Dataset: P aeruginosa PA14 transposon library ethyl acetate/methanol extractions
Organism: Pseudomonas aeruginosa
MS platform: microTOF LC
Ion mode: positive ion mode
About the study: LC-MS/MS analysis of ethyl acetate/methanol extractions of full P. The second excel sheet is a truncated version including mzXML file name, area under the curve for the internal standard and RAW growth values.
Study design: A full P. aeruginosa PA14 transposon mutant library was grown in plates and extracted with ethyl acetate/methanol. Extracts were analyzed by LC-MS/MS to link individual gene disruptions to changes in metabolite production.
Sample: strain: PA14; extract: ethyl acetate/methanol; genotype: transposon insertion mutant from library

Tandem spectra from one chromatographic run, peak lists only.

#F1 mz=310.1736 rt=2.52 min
300.1716 19
245.1607 12
244.1655 100
229.1035 4
227.1319 5
226.1574 14
217.1333 37
209.1252 5
201.1105 4
199.1250 3
158.1022 3
153.0992 9
152.0750 3
147.1121 44
147.0422 3
135.0911 5
130.0876 19
129.1040 8
125.0695 6
120.0806 38
104.0521 9
98.0602 5
85.0827 3
84.0808 19
71.0676 5
70.0638 20

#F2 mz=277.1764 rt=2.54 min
275.0759 9
263.1387 9
248.1306 9
240.1369 9
239.1440 21
236.1600 9
234.1690 13
229.1582 17
220.1478 16
213.0997 23
212.1038 75
211.1447 9
196.0737 16
195.0799 37
194.0837 9
192.1477 9
186.9440 9
185.1165 12
184.1086 23
183.1526 42
168.0890 23
167.1448 12
167.0809 100
153.0646 17
151.0849 11
150.0642 9
139.0868 10
125.0705 13
122.0569 23
120.0819 16
110.0847 9
98.0566 10
97.0728 10
87.0603 10
86.0955 63
70.0644 44

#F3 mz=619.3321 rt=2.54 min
619.3259 23
514.6513 5
490.3539 5
489.2836 8
488.2951 8
473.2056 6
460.2531 5
440.2641 7
439.6624 4
405.1762 4
391.2383 15
377.1723 14
376.1719 21
371.1890 4
370.1704 5
360.1947 7
356.1450 6
341.1844 5
330.1508 4
328.1601 5
328.0651 4
268.0992 4
245.1626 9
244.1667 100
229.1046 20
226.1575 14
218.1350 6
217.1302 16
211.1349 9
209.0950 5
201.1044 11
181.0959 7
147.1078 6
130.1038 5
120.0805 9
104.0512 11

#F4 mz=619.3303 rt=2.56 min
619.3275 36
599.4526 12
520.5970 16
473.2108 11
470.2347 13
397.1207 13
392.2477 10
391.2342 32
376.1677 36
373.2126 13
365.2203 13
358.1447 14
357.1238 15
356.1181 16
328.1593 26
316.1795 18
310.1561 10
273.0900 16
263.1395 11
259.0755 35
245.1236 40
244.1679 100
229.1073 16
226.1570 25
217.1319 82
214.0977 11
211.1478 15
196.0550 11
195.0810 17
156.0810 10
147.1118 17
144.0739 11
120.0827 17
116.0691 11
104.0528 11
70.0663 12

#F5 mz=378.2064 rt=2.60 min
341.2054 6
332.1765 7
321.1291 9
316.1497 7
309.1447 15
298.1292 10
288.1620 9
270.1496 15
265.0708 9
264.1254 12
263.1371 11
239.1293 14
234.1593 7
229.1547 100
225.1667 7
223.1531 7
213.1091 8
212.1043 42
203.0654 11
201.1266 6
195.0756 19
185.0924 13
184.1093 34
183.1477 28
175.0748 21
170.1074 6
168.0694 7
167.0823 70
157.0630 29
155.0793 7
152.0698 8
139.0867 12
125.0729 11
115.0517 14
86.0929 18
70.0662 32

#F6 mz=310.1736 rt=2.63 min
301.1803 8
300.1722 22
293.1427 8
283.1241 12
278.1270 14
272.1429 12
246.1349 9
245.1653 14
244.1662 100
241.0762 11
227.1317 10
226.1591 39
225.0902 9
218.1445 9
217.1322 53
213.1277 8
212.0960 15
210.1326 10
209.1267 8
201.1120 8
197.1096 10
176.0821 12
160.0397 11
153.1013 19
148.1162 9
147.1129 44
136.1154 9
130.0859 24
129.1029 23
120.0893 23
106.0497 9
104.0506 13
103.0582 14
86.0970 9
84.0745 13
70.0615 16

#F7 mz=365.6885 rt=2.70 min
334.1429 6
328.1000 5
305.1367 4
288.1443 6
269.1546 4
258.1022 7
250.1262 5
246.1401 7
245.1613 19
244.1703 39
243.0797 6
236.1045 5
235.1163 6
234.1887 4
226.1626 4
218.1352 8
217.1319 24
214.0780 5
213.0162 6
196.0730 7
195.0696 6
181.1422 6
178.1010 8
169.0740 6
168.0936 5
167.0798 100
160.0559 5
147.1132 24
130.0879 10
128.0728 4
120.0835 7
98.0919 4
86.0950 7
84.0453 7
71.0730 5
70.0607 11

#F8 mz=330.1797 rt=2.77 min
298.1553 60
270.1628 40
249.1290 9
245.1269 40
227.1447 8
225.1170 9
218.1351 14
217.1399 44
207.1037 8
201.1065 8
199.1051 20
197.1583 10
183.1094 18
171.1522 8
170.1031 14
169.0974 100
167.0766 8
155.1085 15
154.0887 8
152.0879 8
142.0945 8
141.1018 30
139.0762 9
137.0764 13
131.9755 9
123.0947 10
120.0787 35
118.0899 25
114.0590 10
113.1080 9
110.0714 8
102.0577 9
91.0576 20
84.0453 33
72.0867 9
70.0668 20

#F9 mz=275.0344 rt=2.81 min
275.0322 100
273.2060 9
261.9976 4
259.9999 5
259.1475 6
256.0988 4
253.0580 4
247.0380 4
243.0596 5
241.0564 4
234.0033 6
233.9252 4
232.0087 5
230.0469 4
225.1666 6
217.0444 4
202.1075 5
197.0767 8
190.0331 4
183.1463 7
178.0328 11
171.0855 4
159.9106 4
159.0715 5
155.9935 11
155.0793 6
142.9667 5
141.9700 6
140.9693 4
137.0018 5
124.0224 4
123.0095 7
120.0792 4
86.1088 5

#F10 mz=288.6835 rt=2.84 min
286.1672 7
260.8328 8
252.1561 6
251.1542 16
233.0971 6
228.1220 5
224.1599 11
223.1539 76
222.9529 5
220.1038 8
218.1255 6
206.1415 6
204.0511 5
190.1296 5
189.1027 9
188.0436 8
180.1566 4
179.1521 6
178.1352 100
174.0242 5
172.0706 10
170.9687 6
158.1021 8
155.0950 6
152.1483 6
152.0481 6
135.0762 7
129.1134 6
120.0651 6
116.0725 14
111.0767 11
110.0724 62
100.0776 10
95.0601 8
93.0388 7
70.0649 20

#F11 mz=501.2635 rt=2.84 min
476.2380 11
463.2798 14
423.1968 11
399.2014 24
387.1914 15
368.1617 11
365.2201 25
337.2242 59
330.2621 15
329.1741 14
320.2156 11
305.1696 10
302.1484 12
299.1533 11
276.2060 14
269.1646 18
262.1287 12
261.1212 61
252.1346 15
245.1296 19
233.1281 20
230.1132 62
229.0984 100
226.0568 11
217.1403 26
213.0902 27
212.1031 13
211.0852 15
206.1507 13
194.1319 11
184.0751 37
183.0945 31
170.0614 10
155.0696 12
110.0713 12
70.0658 16

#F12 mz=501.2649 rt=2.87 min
484.2794 5
409.1902 6
399.2115 5
390.1837 5
387.2045 5
365.2123 15
362.1902 6
338.2383 5
337.2254 32
301.1909 13
290.1522 7
269.1707 6
263.1261 5
261.1243 25
253.1460 5
252.1347 31
245.1292 24
240.1698 14
234.1345 6
233.1263 15
231.1147 22
230.1148 100
224.1444 5
217.1339 25
214.0890 5
213.0876 27
204.1413 14
184.1517 5
183.1528 20
155.0827 34
147.0500 5
136.0761 15
133.0596 12
127.0865 13
120.0836 8
70.0635 12

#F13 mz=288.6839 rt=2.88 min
252.1569 7
251.1524 11
234.1272 5
226.1528 4
224.1563 8
223.1568 46
211.1502 5
207.1546 5
193.1311 3
190.1297 5
184.1656 5
179.1379 7
178.1335 35
165.0862 4
145.0480 5
123.0519 7
122.0710 3
116.0701 8
114.0454 3
111.0700 7
110.0718 100
95.0602 6
93.0573 4
86.0911 3
70.0672 12

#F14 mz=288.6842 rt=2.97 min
252.1509 4
251.1541 15
224.1557 11
223.1577 48
206.1295 3
183.1549 3
181.1093 4
179.1369 4
178.1332 46
116.0718 9
111.0755 7
110.0711 100
95.0601 5
86.0947 4
83.0579 4
70.0658 8

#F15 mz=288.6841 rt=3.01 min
287.1274 4
257.0888 5
252.1458 4
251.1521 10
240.1464 4
233.1359 4
224.1553 6
223.1564 66
222.1601 3
221.1576 4
209.1264 5
206.1230 15
184.0702 5
181.1160 4
179.1361 9
178.1340 90
176.0649 5
154.0647 5
141.0978 4
138.1305 5
138.0630 5
122.0708 4
121.0378 4
119.0614 3
116.0716 15
115.0891 4
111.0766 13
110.0710 100
109.0637 4
95.0631 4
93.0449 8
91.0513 3
86.0968 11
85.9313 5
83.0569 7
70.0639 9

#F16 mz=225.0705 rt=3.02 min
208.0576 13
207.0555 51
196.0815 5
182.0767 13
181.0739 5
180.0599 13
179.0598 100
153.0483 11
152.0460 12
130.0493 4
121.0518 5
97.9907 6

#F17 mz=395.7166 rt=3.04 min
390.1912 10
374.1292 10
303.1542 14
289.0114 9
284.1541 14
262.9782 9
262.1305 12
261.1242 40
252.1356 9
245.1267 57
244.2332 11
240.1522 13
238.1159 11
234.1198 13
233.1319 24
229.1523 31
222.1635 13
218.1339 23
217.1330 100
207.1217 11
191.9796 13
183.1492 9
164.0720 9
156.0887 12
155.0820 23
152.1088 10
137.0762 12
136.0773 68
132.0852 9
128.0869 10
120.0805 27
119.0491 25
91.0574 10
86.0968 13
84.0812 10
70.0673 10

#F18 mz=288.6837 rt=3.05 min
286.0914 9
271.2002 5
253.1488 8
252.1559 6
251.1563 12
229.1530 7
224.1579 7
223.1509 17
211.1035 6
210.0491 7
206.1265 16
205.1359 6
191.1151 10
187.1355 6
183.1546 10
183.0684 8
181.0816 9
178.1290 30
177.0643 9
175.0767 7
168.0887 8
166.0784 6
159.0732 16
119.0614 8
116.0689 23
110.0708 100
107.0561 8
93.0387 7
86.0909 12
70.0633 22
69.0614 11

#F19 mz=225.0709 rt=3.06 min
225.0692 21
208.0634 15
207.0567 58
198.0809 5
197.0668 9
182.0780 6
180.0624 18
179.0618 100
177.0219 5
171.0563 5
170.0618 11
169.0818 5
153.0396 6
152.0516 16
128.0508 7

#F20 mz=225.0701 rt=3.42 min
225.0669 11
208.0610 7
207.0558 32
198.0687 3
197.0695 6
180.0636 12
179.0612 100
170.0590 4
153.0465 4
152.0478 9

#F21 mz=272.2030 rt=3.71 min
272.2022 100
270.1860 36
266.9420 5
242.1561 4
228.1317 5
210.0679 4
209.9847 5
201.0757 5
199.0922 5
198.0862 4
187.0922 4
186.0875 2
185.0790 9
184.0756 31
175.0601 4
174.0832 4
173.0811 4
172.0747 20
168.0807 6
160.0672 9
159.0696 26
158.0621 4
156.0730 4
147.0731 6
143.0963 5
129.9405 4
122.0710 5

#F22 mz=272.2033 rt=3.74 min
272.2000 100
270.1876 45
267.0145 3
226.0950 4
221.1576 3
214.0962 5
198.0952 4
188.0697 5
187.0946 7
186.0876 9
185.0901 4
184.0755 35
183.0685 4
176.0649 4
175.0599 7
174.0914 3
173.0790 13
172.0734 23
170.0872 4
169.0902 3
168.0888 4
167.0739 5
160.0750 8
159.0702 34
130.0638 4
84.9533 6

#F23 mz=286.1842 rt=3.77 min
271.1866 20
270.1826 70
269.1693 21
265.1432 19
233.0679 24
226.1431 12
222.0117 14
216.0875 22
215.0954 19
213.1089 18
212.1042 22
210.0912 15
202.0801 13
199.1063 14
198.0861 72
196.0727 23
189.0764 16
188.0698 23
186.0776 20
185.0831 13
184.0702 38
175.0683 22
174.0495 15
173.0956 21
172.0762 64
171.9619 20
168.0724 16
162.0536 26
160.0755 16
159.0704 100
158.0540 16
154.0569 23
147.0730 19
146.0610 18
133.0574 14

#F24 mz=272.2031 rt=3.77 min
272.2001 100
270.1914 34
256.0578 5
204.0876 5
199.0921 5
198.0801 6
188.0748 5
187.0921 5
186.0871 15
185.0853 49
184.0753 24
176.0735 5
175.0641 15
173.0789 13
172.0753 21
169.0820 12
168.0806 11
165.1435 8
165.0616 7
162.0640 7
161.0895 5
160.0743 8
159.0681 63
158.0644 7
146.0600 12
145.0548 7
144.0738 4

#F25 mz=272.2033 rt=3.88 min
272.2013 100
270.1861 68
234.9113 4
215.1239 3
214.1154 3
201.9991 4
200.1019 3
199.0985 8
198.0914 9
188.0731 12
187.0838 3
186.0920 10
185.0851 32
184.0756 40
183.0733 2
175.0620 13
174.9785 3
174.0774 6
173.0818 3
172.0753 22
171.9994 2
169.0907 3
168.0847 8
167.0661 5
164.9637 3
163.0698 3
162.0490 3
160.0685 6
159.0689 62
146.0625 3
145.0551 4
130.0642 4
120.0514 3

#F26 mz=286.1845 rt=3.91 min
286.1817 100
284.1631 15
271.1874 7
270.1867 10
240.9184 5
240.1374 6
231.9897 6
228.1419 7
226.1341 5
214.1249 6
212.1057 12
211.0950 5
202.0997 6
199.0926 12
198.0923 24
195.0660 5
191.0365 8
189.0749 14
188.0626 5
186.0806 12
185.0796 12
184.0784 43
183.0690 14
176.0740 9
175.0628 63
173.0881 5
172.0710 12
171.0608 6
160.0803 13
159.0692 44
158.0625 15
156.0811 7
147.0702 17
146.0559 9
144.0513 5
110.0716 8

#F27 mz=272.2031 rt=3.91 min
272.2014 100
270.1862 45
268.9353 2
267.9536 2
243.0601 2
238.1562 2
235.1557 2
214.1156 3
206.9391 3
200.1102 2
199.1106 2
198.0933 4
196.0822 3
189.0769 3
188.0706 6
187.0577 2
186.0924 14
185.0851 24
184.9193 2
184.0750 30
183.0691 4
182.0958 2
176.0740 2
175.0650 6
174.0875 2
173.0785 7
172.0773 27
169.0742 2
168.0696 2
161.0784 2
160.0757 11
159.0698 36
147.0657 2
146.0626 4
101.0366 2
92.0641 3

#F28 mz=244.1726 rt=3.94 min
244.1706 100
242.1533 27
200.1102 2
199.0961 3
198.0866 3
186.0837 8
185.0817 22
184.0754 40
175.0665 6
174.0868 3
173.0848 8
172.0768 23
168.0811 7
167.9881 2
160.0732 21
159.0690 66
158.0624 3
154.0573 3
131.0767 2

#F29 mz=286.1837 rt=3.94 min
268.1832 10
240.1374 19
237.1734 11
226.1203 9
212.1061 22
210.0845 11
201.0817 12
200.1071 18
199.0920 34
198.0910 74
197.0951 17
192.0421 11
191.0452 9
188.0703 21
186.0645 18
185.0881 15
184.0748 52
183.0690 25
180.0801 10
176.0864 18
175.0645 51
174.0615 20
173.0842 16
172.0721 29
168.0645 9
167.0744 12
162.0576 23
160.0715 23
159.0723 100
158.0598 29
155.0081 9
147.0722 12
146.0599 24
144.0436 9
142.0367 9
130.0616 10

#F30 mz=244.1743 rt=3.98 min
244.1717 100
173.0808 3
172.0762 12
160.0736 7
159.0677 48
158.0618 2

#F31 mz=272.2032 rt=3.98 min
272.2011 100
270.1873 37
256.1705 2
229.1669 2
218.9174 2
200.1026 4
199.1014 2
198.0952 3
188.0876 2
187.0924 1
186.0896 16
185.0835 20
184.0751 27
183.0689 2
176.0738 2
175.0653 5
174.0862 4
173.0795 3
172.0765 26
169.0823 4
168.0906 3
162.0577 3
161.0529 2
160.0755 8
159.0685 46
158.0676 3
146.0676 3
116.9292 2
91.0577 1

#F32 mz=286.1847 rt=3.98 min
286.1837 100
270.1909 10
268.1935 5
242.1564 5
241.1358 5
230.1196 5
228.1609 6
226.1261 13
214.1154 8
213.1093 4
212.1096 9
202.0896 4
201.0850 6
199.0949 9
198.0920 44
189.0795 12
188.0713 8
187.0663 5
186.0631 11
185.0760 11
184.0734 34
183.0647 8
176.0738 5
175.0648 19
173.1008 5
172.0761 17
165.8900 5
162.0514 13
160.0784 19
159.0688 41
158.0543 10
156.0438 6
144.0472 5
130.0779 5
85.0887 4
81.0687 4

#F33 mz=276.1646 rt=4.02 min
276.1605 15
274.1814 100
273.1974 26
261.1214 6
243.1590 4
234.9500 6
219.0586 8
216.9317 5
202.0838 8
189.0766 10
188.0709 19
175.0624 28
174.0611 9
172.0826 5
162.0624 12
160.0701 9
159.0669 21
147.0732 7
133.0542 7
132.0488 6
130.0640 11
119.0825 6
81.0342 5

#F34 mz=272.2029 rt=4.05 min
272.2014 100
270.1852 26
228.1798 1
214.0962 1
213.1182 1
199.1011 2
198.2028 1
198.0903 4
187.0921 3
186.0868 5
185.0820 18
184.0755 22
177.0899 1
175.0614 4
174.0874 1
173.0827 4
172.0764 26
168.0839 5
167.0823 1
162.0592 2
160.0680 3
159.0673 36
158.0593 2
154.0565 1
146.0641 2
144.0468 2

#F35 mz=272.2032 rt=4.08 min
272.2017 100
270.1868 39
201.1120 2
200.1009 3
199.0924 3
198.0919 3
188.0713 6
186.0889 17
185.0835 19
184.0762 28
183.0688 4
175.0619 10
174.0621 3
173.0845 5
172.0756 22
168.0780 5
162.0589 2
160.0704 12
159.0683 60
158.0618 5
157.0664 2
143.0735 4
97.0970 2

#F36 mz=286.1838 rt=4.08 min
284.1976 14
270.1908 13
268.1620 19
240.1352 22
228.1250 8
226.1278 9
222.1355 8
215.0864 8
214.0873 10
213.0938 11
211.0948 10
210.0865 9
202.0822 10
199.1063 20
198.0906 66
188.0720 17
186.0829 33
184.0759 54
183.0685 45
176.0670 26
175.0650 31
174.0596 16
173.0940 14
172.0754 48
169.0822 7
162.0536 31
160.0746 9
159.0684 100
158.0584 18
157.0861 10
147.0655 11
146.0575 20
144.0764 8
131.0804 11
130.0685 9
91.0515 7

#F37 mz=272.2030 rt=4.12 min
272.2015 100
270.1857 42
229.1676 4
202.0877 2
199.0949 3
198.0934 4
189.0768 2
186.0913 19
185.0814 23
184.0751 30
183.0689 1
175.0628 7
174.1191 1
173.0791 3
172.0759 21
169.0892 2
168.0815 5
161.0756 2
160.0739 6
159.0698 47
158.0617 3
147.0681 2
144.0677 2
106.0629 3

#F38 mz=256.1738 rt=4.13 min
230.9713 10
223.0866 11
212.1055 10
202.0916 8
201.0803 9
200.0881 9
199.1105 8
198.0954 17
195.1193 9
189.0768 14
188.0700 17
187.0837 9
186.0536 100
185.0904 16
184.0775 10
176.0712 5
175.0652 48
174.0672 15
173.0841 24
172.0762 55
167.1155 8
162.0539 6
161.0898 8
160.0801 11
159.0692 19
156.0812 8
147.0673 11
146.0540 24
116.0487 8

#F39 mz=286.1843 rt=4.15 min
284.1887 9
270.1867 11
268.1642 8
256.1703 5
240.1389 10
224.1159 5
200.0761 6
199.0947 13
198.0910 52
196.0785 6
189.1801 5
188.0743 21
187.0880 8
186.0763 5
185.0744 16
184.0738 54
183.0750 6
182.0956 4
178.9697 5
177.0562 5
176.0704 11
175.0625 61
174.0546 7
173.0803 5
172.0785 45
170.0681 5
162.0522 25
160.0748 23
159.0687 100
158.0579 19
156.0786 8
146.0590 14
144.0358 6
132.0415 14
130.0623 8
119.0777 5

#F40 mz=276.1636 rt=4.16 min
276.1632 9
274.1826 100
273.2008 12
264.0756 6
252.9567 4
244.1242 6
216.1065 3
204.0878 4
203.0874 4
202.0919 7
189.0767 5
188.0701 21
186.0860 6
176.0602 7
175.0628 52
174.0833 4
173.0768 3
172.0734 11
170.0617 5
162.0567 13
161.0816 3
160.0763 4
159.0699 18
158.0639 9
147.0695 12
146.0644 11
134.0560 4
132.0782 5
